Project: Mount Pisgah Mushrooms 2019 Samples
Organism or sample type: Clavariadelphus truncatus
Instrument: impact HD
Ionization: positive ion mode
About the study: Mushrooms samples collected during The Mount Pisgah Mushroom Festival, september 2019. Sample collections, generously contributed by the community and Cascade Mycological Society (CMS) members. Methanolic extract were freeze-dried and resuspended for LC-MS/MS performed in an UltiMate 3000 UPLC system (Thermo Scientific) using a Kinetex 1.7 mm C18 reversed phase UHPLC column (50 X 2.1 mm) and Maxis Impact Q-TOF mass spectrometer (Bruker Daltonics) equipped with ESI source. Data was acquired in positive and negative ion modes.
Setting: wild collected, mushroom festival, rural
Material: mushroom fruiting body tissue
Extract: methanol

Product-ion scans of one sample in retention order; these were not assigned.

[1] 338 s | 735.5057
(735.503,999) (733.485,320) (599.523,37) (465.302,41) (427.215,49) (426.214,143) (425.209,367) (365.188,52) (335.213,56) (333.192,39)

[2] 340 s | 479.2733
(479.273,999) (477.300,59) (477.253,84) (372.217,235) (371.212,806) (354.204,93) (353.202,233) (326.206,97) (325.205,256) (229.068,62)

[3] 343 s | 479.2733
(479.273,999) (373.217,41) (372.215,147) (371.211,563) (355.205,29) (354.210,34) (353.198,147) (326.203,23) (325.203,115) (229.072,28)

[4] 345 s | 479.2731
(479.272,999) (477.289,53) (372.218,174) (371.212,467) (354.203,92) (353.198,119) (326.210,46) (325.201,244) (236.141,36) (229.065,75)

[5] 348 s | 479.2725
(479.272,999) (372.212,49) (371.213,438) (364.168,46) (307.095,64) (299.048,60) (252.038,68) (251.030,58) (225.031,45) (223.044,40)

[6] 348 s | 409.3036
(409.304,181) (391.295,223) (364.266,205) (363.300,193) (363.259,999) (349.244,280) (287.188,842) (267.160,196) (175.091,484) (173.076,276)

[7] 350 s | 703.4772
(703.475,999) (701.461,144) (701.378,32) (700.450,93) (449.292,20) (392.239,20) (391.243,29) (373.194,21) (335.210,95) (319.209,27)

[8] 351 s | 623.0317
(623.032,999) (558.015,289) (541.006,102) (540.004,836) (477.986,351) (475.991,242) (455.984,158) (415.966,139) (413.972,125) (393.964,183)

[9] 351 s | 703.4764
(703.477,999) (701.458,149) (700.456,76) (644.007,22) (602.523,20) (392.239,22) (391.239,80) (336.209,20) (335.210,175) (250.125,18)

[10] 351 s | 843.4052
(843.403,999) (841.542,52) (840.498,48) (661.500,77) (613.492,46) (479.287,54) (449.294,49) (411.198,103) (207.984,73) (184.055,411)

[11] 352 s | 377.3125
(377.312,788) (252.173,47) (171.097,86) (160.099,70) (159.096,568) (158.085,73) (157.080,999) (149.110,89) (142.054,83) (121.077,40)

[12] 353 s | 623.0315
(623.031,999) (558.014,232) (541.006,90) (540.004,716) (477.986,278) (475.989,142) (455.983,138) (415.965,103) (413.971,88) (393.963,169)

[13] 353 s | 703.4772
(703.477,999) (701.460,208) (700.454,41) (700.398,17) (644.005,20) (563.353,39) (392.238,32) (391.238,81) (335.211,103) (184.056,20)

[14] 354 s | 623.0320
(623.032,999) (558.015,289) (540.005,780) (477.984,300) (475.988,157) (455.985,118) (415.966,125) (413.971,115) (393.964,164) (331.945,81)

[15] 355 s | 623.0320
(623.032,999) (558.015,257) (541.006,104) (540.004,804) (477.985,311) (475.992,173) (455.982,152) (415.968,123) (413.971,124) (393.964,196)

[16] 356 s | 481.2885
(481.288,999) (479.311,132) (479.203,36) (463.276,22) (461.198,23) (356.218,99) (355.216,477) (247.072,23) (146.090,23) (81.041,23)

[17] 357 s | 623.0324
(623.032,999) (558.015,320) (541.005,90) (540.004,852) (477.986,324) (475.990,227) (455.984,157) (415.967,117) (413.970,122) (393.965,223)

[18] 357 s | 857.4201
(857.419,999) (855.553,10) (839.404,12) (687.482,12) (595.476,10) (569.265,11) (447.285,12) (425.209,43) (311.134,10) (184.058,14)

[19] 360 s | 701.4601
(701.461,999) (699.446,70) (698.454,24) (392.255,18) (391.237,64) (390.241,21) (389.222,22) (335.211,92) (333.192,41) (277.205,34)

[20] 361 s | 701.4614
(701.462,999) (699.443,59) (698.434,29) (467.374,21) (391.239,44) (389.221,17) (351.199,15) (335.211,60) (333.193,29) (123.095,16)

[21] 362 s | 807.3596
(807.359,599) (695.306,132) (583.251,221) (472.200,161) (471.194,505) (360.141,205) (359.138,999) (248.083,141) (247.080,870) (135.018,301)

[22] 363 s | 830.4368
(830.437,280) (793.399,49) (467.309,67) (225.094,82) (207.084,50) (189.075,69) (184.053,81) (113.035,999) (95.022,249) (67.023,80)

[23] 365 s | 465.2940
(465.291,131) (463.278,999) (449.284,67) (447.278,185) (429.272,127) (355.216,389) (299.052,95) (109.071,50) (105.047,57) (95.057,52)

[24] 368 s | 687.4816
(687.481,999) (685.458,111) (684.460,81) (684.420,24) (391.234,53) (335.216,75) (97.037,24)

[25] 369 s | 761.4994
(614.483,165) (613.481,263) (576.503,137) (575.503,368) (546.423,218) (545.415,574) (492.374,300) (491.370,999) (277.202,148) (109.074,89)

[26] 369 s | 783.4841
(783.479,395) (687.507,133) (686.505,569) (685.503,999) (635.462,102) (611.337,77) (568.406,58) (513.355,146) (207.979,144) (184.054,283)

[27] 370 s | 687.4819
(687.482,999) (685.464,118) (684.449,38) (392.241,27) (391.238,78) (337.215,13) (336.211,44) (335.211,127) (242.835,15) (162.114,17)

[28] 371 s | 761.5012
(614.484,160) (613.481,412) (576.502,227) (575.504,354) (546.421,263) (545.419,519) (492.376,241) (491.372,999) (337.264,139) (263.225,167)

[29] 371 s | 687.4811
(687.481,999) (685.463,251) (684.432,20) (573.378,16) (391.239,59) (337.224,14) (336.215,28) (335.210,109) (317.200,37) (176.046,14)

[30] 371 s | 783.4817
(783.483,540) (687.509,89) (686.507,427) (685.504,999) (635.462,170) (612.334,91) (567.401,132) (513.350,125) (207.983,113) (184.055,425)

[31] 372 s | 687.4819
(687.482,999) (685.960,36) (685.465,304) (685.381,14) (684.435,25) (587.385,29) (547.357,17) (391.240,73) (375.244,24) (335.212,75)

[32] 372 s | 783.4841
(783.485,533) (687.508,147) (686.505,610) (685.507,999) (653.472,117) (635.469,159) (611.329,108) (513.360,104) (207.980,112) (184.054,435)

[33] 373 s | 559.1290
(559.129,999) (557.424,27) (557.264,25) (357.060,19) (302.202,22) (301.202,41) (295.183,19) (225.044,23) (145.081,20)

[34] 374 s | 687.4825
(687.481,830) (685.467,999) (685.390,20) (684.453,57) (547.357,23) (391.240,88) (373.227,24) (335.210,122) (317.195,42)

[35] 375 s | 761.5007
(613.482,368) (576.508,304) (575.504,573) (545.421,297) (493.377,131) (492.371,371) (491.370,999) (463.276,139) (337.263,168) (184.057,133)

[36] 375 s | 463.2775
(463.278,999) (373.228,13) (357.223,19) (356.220,104) (355.216,381) (131.023,15)

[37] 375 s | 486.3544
(316.224,260) (315.222,999) (245.140,135) (219.190,103) (199.131,69) (191.087,211) (149.110,518) (135.092,70) (109.039,80) (107.058,72)

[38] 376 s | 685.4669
(685.464,999) (683.447,84) (392.241,29) (391.235,23) (389.220,32) (373.229,36) (335.210,114) (333.193,28) (318.200,32) (317.201,44)

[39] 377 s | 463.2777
(463.277,999) (461.348,24) (356.219,107) (355.216,271) (176.050,34) (134.979,33)

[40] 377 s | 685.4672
(685.467,999) (683.442,58) (589.486,27) (391.241,52) (375.244,30) (374.235,20) (373.228,36) (335.213,53) (333.192,33) (317.201,38)

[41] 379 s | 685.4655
(685.465,999) (683.443,99) (622.031,29) (589.485,25) (391.233,30) (373.228,31) (353.227,39) (335.210,25) (333.190,55) (317.200,41)

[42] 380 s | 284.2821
(284.282,999) (282.266,82) (240.250,111) (145.083,41) (135.097,46) (111.053,41) (102.064,67) (95.062,41) (83.058,63) (72.014,52)

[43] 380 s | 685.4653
(685.465,999) (683.447,556) (622.037,90) (589.483,89) (491.372,50) (409.252,63) (373.226,81) (353.225,51) (333.189,52) (317.195,78)

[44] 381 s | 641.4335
(641.433,999) (639.411,140) (639.352,49) (337.236,46) (319.218,41) (233.057,45) (184.059,42) (140.047,44) (117.066,70)

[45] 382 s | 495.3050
(495.305,999) (493.323,45) (463.279,23) (356.222,101) (355.217,278) (183.865,16) (176.045,16) (176.011,16)

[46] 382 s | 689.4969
(689.499,999) (687.481,539) (686.478,220) (590.473,42) (335.210,40)

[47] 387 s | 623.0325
(623.030,999) (558.015,290) (540.003,929) (477.985,366) (475.991,189) (455.983,169) (415.969,119) (413.969,123) (393.964,178) (351.952,102)

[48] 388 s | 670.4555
(670.457,999) (667.480,78) (622.033,142) (576.505,54) (575.500,145) (573.489,88) (546.124,35) (375.242,92) (319.214,48) (176.048,51)

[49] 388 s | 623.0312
(623.031,999) (558.015,245) (540.004,792) (477.986,322) (475.989,214) (455.983,183) (415.966,126) (413.970,114) (393.964,196) (331.944,85)

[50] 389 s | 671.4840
(671.480,999) (669.468,183) (576.506,103) (575.502,219) (375.238,66) (319.219,62) (301.257,51) (176.048,62) (170.992,53) (133.080,64)

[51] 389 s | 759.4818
(759.482,354) (662.508,189) (661.496,243) (629.474,117) (599.500,258) (597.483,109) (576.504,274) (575.502,999) (499.379,123) (498.375,451)

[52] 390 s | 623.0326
(623.031,999) (558.014,253) (540.003,867) (477.985,324) (475.989,206) (455.982,193) (415.967,130) (413.971,115) (393.964,157) (331.943,115)

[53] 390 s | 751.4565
(751.455,288) (749.503,54) (655.486,167) (654.480,457) (653.476,999) (636.469,56) (635.467,92) (614.479,66) (613.481,208) (277.203,122)

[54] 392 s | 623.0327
(623.032,999) (558.013,260) (540.004,913) (477.986,325) (475.989,218) (455.984,151) (415.967,117) (413.970,141) (393.963,208) (331.946,81)

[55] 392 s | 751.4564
(751.452,380) (655.491,116) (654.480,317) (653.477,999) (636.473,87) (635.461,100) (614.486,81) (613.481,294) (337.264,59) (277.204,95)

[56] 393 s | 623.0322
(623.032,999) (558.015,288) (541.006,95) (540.003,851) (477.985,338) (475.990,178) (455.983,138) (415.968,112) (413.971,136) (393.963,185)

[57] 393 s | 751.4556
(751.456,472) (733.440,66) (655.481,130) (654.479,560) (653.475,999) (636.474,78) (635.464,173) (613.479,111) (513.348,69) (439.213,69)

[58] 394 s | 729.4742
(727.453,177) (631.486,138) (629.476,182) (613.478,173) (532.405,505) (531.401,999) (492.372,356) (491.367,720) (277.203,202) (263.226,152)

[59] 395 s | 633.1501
(633.151,999) (631.444,27) (631.379,17) (630.461,20) (357.057,27) (355.058,18) (335.247,22) (277.207,22) (176.044,25) (81.041,18)

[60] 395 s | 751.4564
(751.455,241) (749.433,44) (655.484,108) (654.481,370) (653.475,999) (652.465,50) (651.459,66) (636.476,64) (635.465,80) (599.505,41)

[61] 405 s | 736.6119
(736.607,999) (599.513,151) (574.477,70) (498.374,155) (475.380,160) (474.376,390) (461.200,76) (456.371,76) (236.132,88) (184.056,69)

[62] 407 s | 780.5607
(780.562,893) (778.544,999) (777.566,79) (683.489,77) (637.477,119) (599.512,126) (575.489,64) (574.489,79) (207.983,173) (184.054,179)

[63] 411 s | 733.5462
(733.546,999) (637.474,42) (589.488,103) (575.504,38) (498.379,54) (493.384,41) (475.374,38) (474.373,156) (277.207,37) (236.132,48)

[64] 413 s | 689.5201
(689.517,999) (687.496,68) (687.453,33) (686.452,107) (575.507,47) (430.085,33) (176.045,35) (176.013,33)

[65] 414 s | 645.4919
(645.492,999) (643.460,20) (642.425,16) (389.225,17) (284.807,21) (253.127,15)

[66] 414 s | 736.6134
(736.610,999) (734.548,176) (733.545,319) (717.448,161) (637.493,102) (619.471,255) (597.483,112) (475.375,102) (474.375,301) (236.134,181)

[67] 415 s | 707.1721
(707.169,999) (705.521,102) (613.479,32) (551.325,35) (508.400,43) (507.401,70) (495.260,36) (467.369,101) (357.059,25) (239.224,22)

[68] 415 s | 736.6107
(736.612,999) (733.549,175) (717.448,274) (637.479,117) (620.471,216) (619.464,350) (597.490,137) (498.375,102) (474.375,282) (236.135,112)

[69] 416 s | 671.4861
(671.486,999) (669.460,33) (575.498,42) (391.233,60) (361.019,31) (337.263,31) (336.212,59) (335.210,110) (263.223,28) (161.112,33)

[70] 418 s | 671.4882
(671.487,999) (669.471,116) (623.045,25) (576.505,27) (575.499,86) (391.237,91) (346.776,23) (335.209,125) (284.800,23) (192.988,24)

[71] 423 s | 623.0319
(623.033,999) (558.015,237) (541.006,115) (540.003,852) (477.985,312) (475.991,173) (455.985,155) (415.967,109) (413.970,141) (393.964,209)

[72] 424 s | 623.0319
(623.032,966) (558.015,279) (541.008,96) (540.004,999) (477.985,344) (475.990,198) (455.982,170) (413.970,144) (393.965,198) (351.952,88)

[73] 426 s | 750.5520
(750.552,999) (468.290,8)

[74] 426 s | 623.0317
(623.032,999) (558.015,282) (541.008,84) (540.005,869) (477.987,298) (475.989,189) (455.982,131) (415.966,119) (413.970,128) (393.964,186)

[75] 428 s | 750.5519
(750.552,999) (468.295,10)

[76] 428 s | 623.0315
(623.031,999) (558.017,290) (541.007,124) (540.004,891) (477.986,335) (475.989,160) (455.982,141) (415.966,147) (413.969,100) (393.964,178)

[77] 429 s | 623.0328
(623.031,999) (558.016,254) (541.007,99) (540.005,802) (477.988,303) (475.990,178) (455.982,163) (415.965,93) (413.969,108) (393.964,205)

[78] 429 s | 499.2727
(499.270,999) (497.384,104) (284.795,46) (251.114,46) (192.990,45) (184.960,64) (176.046,94) (123.021,41) (109.083,44) (105.044,52)

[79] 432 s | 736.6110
(736.611,999) (733.443,192) (717.451,155) (636.470,304) (635.464,529) (597.487,151) (498.372,236) (475.380,193) (474.374,400) (236.134,186)

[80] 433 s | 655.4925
(655.492,999) (653.412,38) (375.242,26) (349.929,30) (337.271,31) (319.216,75) (191.013,28) (184.961,28) (176.009,35)

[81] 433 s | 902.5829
(902.587,28) (818.534,41) (601.511,104) (600.507,417) (599.502,999) (304.064,45) (268.045,33) (263.225,28) (220.022,111) (188.074,26)

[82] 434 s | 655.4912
(655.491,999) (653.442,16) (653.287,20) (375.241,23) (339.286,15) (337.262,37) (320.214,22) (319.214,93) (176.048,37) (119.060,20)

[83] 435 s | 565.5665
(565.566,84) (327.326,211) (311.301,189) (310.300,999) (309.317,214) (300.299,54) (299.294,211) (283.271,151) (282.267,917) (281.281,179)

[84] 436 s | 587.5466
(587.548,999) (585.491,13) (558.014,8) (460.325,8) (357.195,7) (278.180,9) (140.047,8) (133.995,10)

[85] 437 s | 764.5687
(764.568,999) (482.303,6)

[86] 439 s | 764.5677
(764.568,999) (482.306,7)

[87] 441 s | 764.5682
(764.569,999) (482.305,10)

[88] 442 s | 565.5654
(565.568,90) (327.326,218) (311.303,230) (310.300,993) (309.315,190) (300.296,87) (299.294,270) (283.270,228) (282.267,999) (281.284,162)

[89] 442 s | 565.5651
(565.566,115) (327.327,289) (311.304,250) (310.301,999) (309.316,221) (300.298,70) (299.296,261) (283.270,244) (282.267,976) (281.283,206)

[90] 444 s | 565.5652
(565.564,97) (327.326,221) (311.303,248) (310.300,913) (309.315,146) (300.298,63) (299.294,241) (283.270,182) (282.267,999) (281.282,154)

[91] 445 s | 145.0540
(145.053,235) (130.016,58) (129.027,277) (128.025,999) (121.942,111) (105.020,67) (101.012,61) (77.008,59) (64.897,51)

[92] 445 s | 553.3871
(553.391,377) (551.630,209) (551.355,667) (550.627,422) (316.172,48) (315.171,78) (314.172,268) (313.170,999) (263.187,48) (184.957,36)

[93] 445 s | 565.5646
(565.568,46) (328.329,51) (327.326,200) (311.302,234) (310.300,889) (309.316,191) (299.293,201) (283.270,205) (282.267,999) (281.285,129)

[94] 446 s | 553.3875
(553.392,453) (551.631,200) (551.354,999) (550.625,519) (381.173,54) (314.175,346) (313.172,984) (263.184,164) (191.163,70) (176.047,49)

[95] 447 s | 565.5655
(565.565,131) (328.331,109) (327.328,270) (311.305,329) (310.300,953) (309.315,235) (299.293,272) (283.273,200) (282.267,999) (281.284,245)

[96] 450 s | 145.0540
(145.053,170) (129.022,192) (128.025,999) (121.942,102) (103.927,48) (102.015,47) (101.013,92) (62.898,152)

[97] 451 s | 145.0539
(145.054,106) (129.022,164) (128.025,999) (123.942,37) (121.942,94) (119.028,35) (103.930,46) (62.899,97)

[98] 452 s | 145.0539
(145.054,250) (129.024,223) (128.025,999) (121.941,125) (101.012,75) (77.008,79) (64.894,73) (62.898,91)

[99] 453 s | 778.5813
(778.582,999) (776.618,15) (657.511,11) (575.508,13) (496.326,13) (346.962,15) (190.882,11) (176.048,36) (151.123,12) (64.946,12)

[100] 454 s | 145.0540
(145.054,419) (131.937,68) (129.025,269) (128.026,999) (121.943,59) (101.012,64) (64.894,57) (62.894,43)
